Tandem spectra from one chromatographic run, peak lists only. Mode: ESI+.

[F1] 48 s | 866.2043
very strong: 444.0633 | strong: 786.1708 | medium: 261.0368,723.2065,786.2028 | weak: 321.0553

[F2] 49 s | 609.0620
very strong: 365.1078 | strong: 466.0393,529.0386 | medium: 183.9529,243.9721,466.0564 | weak: 106.0536,163.0669,346.0304,444.0774

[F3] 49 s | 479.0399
very strong: 316.9921 | medium: 136.9226,158.9947,196.9396,220.9352,298.9872 | weak: 98.9799

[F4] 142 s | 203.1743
very strong: 101.9494 | strong: 46.0683,84.9610 | medium: 56.9674,71.9569,95.0865,171.0250 | weak: 84.0463,98.9779,145.0788

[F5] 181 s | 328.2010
very strong: 98.9856 | strong: 45.0353,73.0287,99.0439,153.0673,177.1081,216.0304 | medium: 46.0702,233.1259,283.1735

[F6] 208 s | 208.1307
very strong: 208.1290 | medium: 46.0668,56.9663,79.0558,84.9614,101.9521,124.0890,129.0658,162.0944,162.1349

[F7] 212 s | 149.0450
very strong: 133.0121 | strong: 115.0036 | medium: 65.0404,73.0465,75.0265,93.0343,121.0291 | weak: 45.0204,77.0400,104.9868

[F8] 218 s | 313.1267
very strong: 313.1313 | strong: 209.0765 | medium: 117.0334,145.0251,177.0535,209.0520 | weak: 89.0395,91.0561,127.0384,237.1032

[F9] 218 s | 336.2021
very strong: 46.0678 | medium: 84.9579 | weak: 119.0714

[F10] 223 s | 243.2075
very strong: 46.0683 | medium: 46.0748,70.9458,84.9610,145.1000,181.1226,198.1465 | weak: 101.9479,111.9662,121.1019

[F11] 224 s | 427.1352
very strong: 427.1314 | medium: 229.1498,409.2250 | weak: 84.9604,120.0798,121.1028,230.1472,233.0771,251.0241,321.0706

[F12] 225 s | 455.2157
very strong: 177.0529 | strong: 145.0271 | medium: 239.0874,279.1667,455.2156 | weak: 89.0389,102.0642

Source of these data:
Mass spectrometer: TripleTOF 5600
Run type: pooled QC
Method: positive mode, TripleTOF 5600
Study: Nitrogen deposition soil samples
